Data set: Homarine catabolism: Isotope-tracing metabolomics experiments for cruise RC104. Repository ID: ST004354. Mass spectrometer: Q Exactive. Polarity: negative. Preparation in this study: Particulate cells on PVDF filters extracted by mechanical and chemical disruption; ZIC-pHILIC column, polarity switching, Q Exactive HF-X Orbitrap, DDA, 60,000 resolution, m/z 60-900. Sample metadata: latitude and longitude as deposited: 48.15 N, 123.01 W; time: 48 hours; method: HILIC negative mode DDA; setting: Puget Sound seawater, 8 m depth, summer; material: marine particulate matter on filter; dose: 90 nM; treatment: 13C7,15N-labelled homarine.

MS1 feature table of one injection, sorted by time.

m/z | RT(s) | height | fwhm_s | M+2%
112.984 | 92 | 2.1e4 | 12 | -
274.189 | 92 | 2.1e4 | 19 | -
311.186 | 92 | 1.9e4 | 16 | -
251.201 | 92 | 1.9e4 | 13 | -
212.124 | 92 | 1.6e4 | 9 | -
136.862 | 92 | 1.4e4 | 31 | -
360.226 | 94 | 8.6e4 | 17 | -
148.951 | 94 | 7.3e4 | 25 | -
245.154 | 94 | 6.9e4 | 16 | -
193.123 | 94 | 6.5e4 | 15 | -
313.181 | 94 | 5.4e4 | 21 | -
247.134 | 94 | 5.3e4 | 26 | -
241.180 | 94 | 5.1e4 | 20 | -
373.202 | 94 | 4.4e4 | 26 | -
185.154 | 94 | 4.3e4 | 17 | -
219.139 | 94 | 2.7e4 | 13 | -
401.087 | 94 | 2.2e4 | 16 | -
271.170 | 94 | 2.1e4 | 20 | -
227.165 | 94 | 2.0e4 | 23 | -
269.139 | 94 | 1.8e4 | 9 | -
123.637 | 94 | 1.5e4 | 24 | -
396.202 | 94 | 1.3e4 | 16 | -
323.222 | 95 | 5.5e4 | 30 | -
319.155 | 95 | 4.9e4 | 31 | -
345.170 | 95 | 4.6e4 | 23 | -
213.149 | 95 | 2.8e4 | 29 | -
134.864 | 95 | 2.5e4 | 68 | -
191.107 | 95 | 2.1e4 | 33 | -
295.191 | 95 | 2.0e4 | 34 | -
255.160 | 95 | 1.7e4 | 18 | -
385.178 | 95 | 1.6e4 | 15 | -
92.024 | 96 | 9.6e4 | 14 | -
110.035 | 96 | 6.0e4 | 14 | -
249.032 | 96 | 5.0e4 | 11 | -
243.196 | 96 | 4.7e4 | 16 | -
288.997 | 96 | 4.1e4 | 15 | -
108.055 | 96 | 3.6e4 | 14 | -
138.066 | 96 | 3.4e4 | 19 | -
225.113 | 96 | 3.1e4 | 12 | -
413.163 | 96 | 3.0e4 | 11 | -
90.008 | 96 | 2.8e4 | 12 | -
379.249 | 96 | 2.7e4 | 22 | -
167.037 | 96 | 2.5e4 | 12 | -
162.066 | 96 | 2.3e4 | 15 | -
175.088 | 96 | 2.1e4 | 18 | -
277.181 | 96 | 2.1e4 | 12 | -
285.149 | 96 | 1.9e4 | 14 | -
161.082 | 96 | 1.6e4 | 11 | -
127.050 | 96 | 1.6e4 | 23 | -
61.010 | 96 | 1.6e4 | 13 | -
116.024 | 96 | 1.4e4 | 12 | -
164.083 | 96 | 1.3e4 | 8 | -
61.115 | 98 | 1.2e5 | 5 | -
215.128 | 98 | 1.1e5 | 15 | 11
61.036 | 98 | 4.4e4 | 18 | -
97.039 | 98 | 4.1e4 | 11 | -
263.129 | 98 | 3.8e4 | 27 | -
65.997 | 98 | 3.8e4 | 12 | -
389.197 | 98 | 3.2e4 | 21 | -
133.101 | 98 | 2.8e4 | 10 | -
259.170 | 98 | 2.5e4 | 12 | -
100.039 | 98 | 2.5e4 | 30 | -
61.026 | 98 | 2.4e4 | 39 | -
324.226 | 98 | 2.3e4 | 24 | -
278.148 | 98 | 2.3e4 | 29 | -
229.144 | 98 | 2.1e4 | 33 | -
111.019 | 98 | 2.1e4 | 7 | -
177.128 | 98 | 1.7e4 | 16 | -
287.222 | 98 | 1.5e4 | 14 | -
306.179 | 99 | 1.2e5 | 23 | -
221.118 | 99 | 8.9e4 | 21 | -
111.055 | 99 | 6.3e4 | 14 | -
212.875 | 99 | 5.0e4 | 10 | -
211.279 | 99 | 4.7e4 | 8 | -
235.133 | 99 | 4.7e4 | 26 | -
76.987 | 99 | 3.3e4 | 10 | -
322.174 | 99 | 3.1e4 | 23 | -
253.144 | 99 | 2.5e4 | 43 | -
61.002 | 99 | 2.4e4 | 30 | -
121.101 | 99 | 2.4e4 | 8 | -
98.035 | 99 | 2.1e4 | 10 | -
335.186 | 99 | 1.8e4 | 24 | -
201.164 | 99 | 1.7e4 | 16 | -
227.038 | 99 | 1.7e4 | 5 | -
113.034 | 99 | 1.6e4 | 11 | -
251.165 | 99 | 1.6e4 | 19 | -
391.212 | 100 | 6.4e4 | 22 | -
206.579 | 100 | 5.4e4 | 11 | -
237.149 | 100 | 4.2e4 | 15 | -
167.107 | 100 | 3.9e4 | 17 | -
257.154 | 100 | 3.5e4 | 22 | -
211.133 | 100 | 3.2e4 | 27 | -
209.094 | 100 | 2.9e4 | 12 | -
405.176 | 100 | 2.8e4 | 11 | -
275.129 | 100 | 2.8e4 | 19 | -
319.191 | 100 | 1.7e4 | 27 | -
333.170 | 100 | 1.6e4 | 19 | -
313.144 | 100 | 1.6e4 | 15 | -
123.019 | 100 | 1.6e4 | 7 | -
294.179 | 100 | 1.4e4 | 58 | -
